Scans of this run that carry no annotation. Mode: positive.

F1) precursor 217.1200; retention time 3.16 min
mz: [83.049,89.060,101.060,111.045,127.077,155.071,156.074,173.081,174.084,199.097]
height: [9,4,9,50,4,100,10,64,7,7]

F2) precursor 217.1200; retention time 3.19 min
mz: [83.049,101.060,111.045,112.050,127.075,134.956,136.933,155.071,156.074,173.081,174.086,177.092,189.091,199.096]
height: [11,10,55,5,8,4,7,100,8,65,8,23,4,7]

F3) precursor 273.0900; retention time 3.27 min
mz: [107.049,121.063,121.073,122.068,123.046,135.043,139.039,143.097,147.046,148.045,149.060,152.908,153.020,154.025,163.078,165.938,175.008,175.923,176.987,179.937,182.055,190.955,191.069,192.074,192.960,193.929,193.939,193.973,195.935,197.949,208.977,217.041,231.057,233.077,234.927,255.063]
height: [32,16,15,7,63,7,70,5,45,5,24,7,100,7,13,14,7,11,7,8,5,6,11,6,12,29,16,6,52,7,18,6,6,5,6,13]

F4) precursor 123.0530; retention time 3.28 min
mz: [55.063,69.072,77.034,77.042,78.039,79.017,80.048,82.014,85.032,86.017,95.048,96.052,97.032,105.029,106.039,107.018,109.034,113.959]
height: [14,56,26,100,50,25,30,35,29,23,66,28,15,64,22,46,33,20]

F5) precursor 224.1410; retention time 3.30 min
mz: [79.054,93.070,97.970,101.949,121.065,141.961,165.055,166.060]
height: [6,34,12,15,24,9,100,6]

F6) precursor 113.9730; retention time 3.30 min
mz: [59.073,72.044,72.932,72.939,75.025,77.039,97.036]
height: [22,8,12,36,9,100,23]

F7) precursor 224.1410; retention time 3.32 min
mz: [60.081,79.055,93.070,97.969,101.951,119.049,121.065,137.965,141.961,165.056,166.060]
height: [5,7,34,12,13,5,29,5,6,100,8]

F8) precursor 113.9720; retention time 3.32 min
mz: [58.065,59.073,72.045,72.938,77.040,83.987,92.999,98.985,100.992,102.055]
height: [23,100,30,54,35,13,16,12,10,7]

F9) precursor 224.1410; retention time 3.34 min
mz: [79.056,93.070,97.969,101.951,119.050,121.066,122.068,138.975,141.959,142.973,165.056,166.058]
height: [10,36,13,16,6,38,5,5,6,4,100,12]

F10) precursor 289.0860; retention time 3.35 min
mz: [123.044,139.040,147.044,153.021,162.029,163.037,164.981,165.053,179.070,203.030,205.049,206.940,207.066,251.053,271.062]
height: [18,100,5,15,5,24,4,6,6,6,14,5,4,5,5]

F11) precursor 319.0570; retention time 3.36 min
mz: [55.005,139.037,140.113,140.982,151.038,153.020,153.046,163.040,163.075,165.087,167.036,169.048,181.063,186.216,201.077,204.993,208.969,217.052,225.021,228.087,235.920,240.036,241.080,251.156,254.123,258.079,259.062,260.081,261.082,269.043,274.083,278.065,303.160]
height: [20,73,19,32,19,100,48,62,22,22,18,22,22,18,30,17,19,51,19,19,21,30,28,26,18,26,19,48,21,20,28,19,24]

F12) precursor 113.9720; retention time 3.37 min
mz: [58.067,69.073,72.046,72.938,72.999,77.041,90.047,91.052,92.996,96.014,105.110]
height: [51,21,64,100,21,56,27,26,55,29,17]

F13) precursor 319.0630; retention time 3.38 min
mz: [123.042,123.049,137.030,139.040,147.045,165.055,167.035,168.039,197.045,238.037,279.057]
height: [11,4,4,8,19,13,100,7,6,4,4]

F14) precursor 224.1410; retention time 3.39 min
mz: [79.054,93.070,97.969,101.950,119.050,121.065,141.958,165.055,166.059]
height: [7,26,14,10,6,24,9,100,10]

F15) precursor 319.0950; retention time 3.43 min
mz: [112.964,131.049,139.039,147.044,151.039,163.039,164.041,165.045,167.030,167.039,179.043,189.026,208.977,228.100,233.010,238.031]
height: [6,100,14,13,6,22,6,5,11,7,5,4,10,15,9,6]

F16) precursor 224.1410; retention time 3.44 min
mz: [58.065,79.055,91.056,93.070,94.074,97.969,101.951,121.066,165.055,166.059]
height: [6,11,4,33,6,11,23,39,100,9]

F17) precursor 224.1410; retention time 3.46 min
mz: [79.054,93.070,97.969,101.949,121.065,137.964,141.960,165.055,166.059]
height: [10,35,12,12,23,4,10,100,13]

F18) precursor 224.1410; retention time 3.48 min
mz: [58.067,79.055,93.070,97.970,101.949,121.065,141.961,165.055,166.059]
height: [4,5,33,10,16,30,8,100,9]

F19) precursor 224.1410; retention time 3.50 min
mz: [79.054,93.071,97.969,101.950,119.049,121.065,141.960,165.055,166.059]
height: [8,32,15,13,6,37,7,100,14]

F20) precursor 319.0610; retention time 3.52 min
mz: [65.054,90.914,124.996,131.051,135.043,139.043,143.053,145.023,147.044,149.993,151.040,152.041,163.040,164.050,173.019,176.047,187.054,188.020,197.029,199.814,200.988,213.011,217.999,220.000,237.052,239.106,245.050,257.047,259.057,261.041,264.997,273.039,279.059,285.984,295.056,305.101]
height: [6,7,9,9,7,13,7,7,10,11,11,6,100,7,8,7,8,11,7,10,48,9,7,9,9,7,13,9,9,16,7,8,7,7,11,10]

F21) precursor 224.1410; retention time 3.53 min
mz: [58.064,79.054,93.070,97.968,101.950,121.065,141.960,165.055,166.057]
height: [5,8,42,10,19,37,7,100,13]

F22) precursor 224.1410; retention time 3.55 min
mz: [60.081,79.055,93.070,97.969,101.951,119.051,121.065,141.958,165.055,166.060]
height: [4,5,31,10,15,4,23,4,100,11]

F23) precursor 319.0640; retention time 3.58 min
mz: [57.039,85.956,96.053,123.045,123.055,139.040,144.830,147.043,147.976,148.971,151.043,152.983,153.016,162.031,163.035,165.052,167.033,170.004,179.033,183.044,197.046,207.134,216.141,220.032,245.081,255.022,257.042,288.081]
height: [11,11,10,29,12,15,12,51,31,13,20,31,28,12,11,31,100,12,23,14,18,10,12,11,15,10,15,10]

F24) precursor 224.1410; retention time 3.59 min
mz: [79.054,93.070,97.970,101.950,121.066,137.966,141.958,165.055,166.060]
height: [7,24,11,15,33,4,4,100,9]

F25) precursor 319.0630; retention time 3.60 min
mz: [131.052,139.039,143.173,147.049,151.039,152.944,153.013,165.055,167.034,168.034,168.044,169.851,170.029,170.958,175.115,198.887,208.993,220.173,229.063,238.882,239.984,241.051,247.062,249.052,259.082,274.995,285.127,291.079,295.065,301.017]
height: [10,7,10,10,23,9,10,23,100,15,9,17,10,7,9,7,8,10,12,9,9,8,7,11,27,7,7,8,8,12]

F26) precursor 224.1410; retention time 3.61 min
mz: [79.055,93.071,97.969,101.949,121.064,141.960,165.055,166.058]
height: [7,42,14,27,23,6,100,12]

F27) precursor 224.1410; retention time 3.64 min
mz: [79.054,93.071,97.969,101.950,119.049,121.066,165.055,166.058]
height: [8,39,12,16,5,31,100,13]

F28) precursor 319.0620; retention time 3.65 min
mz: [97.988,100.046,114.084,131.048,139.043,147.983,151.038,153.016,165.007,165.981,177.119,207.094,208.974,213.057,228.051,228.980,243.129,243.953,244.051,273.046,278.038,285.128,289.078,295.777,303.067,305.048,312.142]
height: [40,56,47,37,79,39,47,41,45,37,61,47,38,46,54,100,42,50,43,59,60,40,40,60,69,49,40]

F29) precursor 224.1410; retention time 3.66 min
mz: [79.055,91.056,93.071,97.969,101.950,121.066,122.068,141.960,165.055,166.060]
height: [12,5,32,11,19,28,5,7,100,9]

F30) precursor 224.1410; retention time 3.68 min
mz: [79.055,93.069,97.970,101.949,119.049,121.065,141.959,165.055,166.059]
height: [8,34,9,21,5,30,6,100,8]

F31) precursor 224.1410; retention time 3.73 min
mz: [60.082,79.054,93.070,97.969,101.950,121.066,137.963,141.959,165.055,166.058]
height: [5,6,34,23,15,28,5,9,100,12]

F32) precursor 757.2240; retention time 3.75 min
mz: [85.029,129.055,147.045,147.065,148.048,165.053,287.061,291.087,293.104,301.071,303.050,304.052,309.099,310.094,455.157,467.105,500.172]
height: [13,16,100,5,22,5,8,26,6,4,65,9,94,14,14,8,4]

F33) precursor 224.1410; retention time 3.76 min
mz: [79.054,93.070,97.969,101.950,121.066,141.959,165.055,166.058]
height: [9,34,13,17,31,7,100,7]

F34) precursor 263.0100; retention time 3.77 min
mz: [99.053,101.950,107.047,123.113,136.929,138.933,139.006,139.111,140.923,143.987,153.003,158.979,159.041,159.977,160.973,162.968,165.915,175.116,179.951,179.964,182.909,183.019,184.989,187.907,190.949,199.051,207.065,221.134,223.172,223.973,225.038,225.059,244.209,247.018]
height: [5,14,8,4,15,6,5,4,4,8,7,100,5,8,19,6,4,5,4,24,6,4,12,4,6,10,6,6,4,7,8,6,9,5]

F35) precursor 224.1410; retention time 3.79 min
mz: [79.054,93.070,94.072,97.969,101.950,119.049,121.065,141.935,141.958,165.055,166.057]
height: [7,39,6,20,25,5,33,4,11,100,13]

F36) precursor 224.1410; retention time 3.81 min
mz: [58.065,79.055,93.070,97.969,101.951,119.049,121.065,141.959,165.056,166.062]
height: [5,8,34,17,18,6,25,6,100,7]

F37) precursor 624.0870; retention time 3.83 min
mz: [287.055,304.010,305.013,306.008,316.010,436.033,454.042,455.044,456.033]
height: [6,100,15,9,24,5,32,9,5]

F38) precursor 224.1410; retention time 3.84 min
mz: [79.055,93.070,97.968,99.968,101.950,119.050,121.065,141.959,165.055,166.059]
height: [12,46,14,6,29,8,41,7,100,15]

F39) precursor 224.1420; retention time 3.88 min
mz: [58.066,60.081,79.055,93.070,97.969,101.950,121.065,141.936,141.958,142.974,165.055,166.057]
height: [5,4,7,36,24,26,36,4,9,6,100,13]

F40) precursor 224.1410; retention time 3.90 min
mz: [79.055,93.070,97.970,101.950,119.051,121.065,141.959,163.074,165.055,166.060]
height: [9,29,12,22,6,29,5,7,100,11]

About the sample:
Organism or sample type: Camellia sinensis
Sample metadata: material: green tea
Study: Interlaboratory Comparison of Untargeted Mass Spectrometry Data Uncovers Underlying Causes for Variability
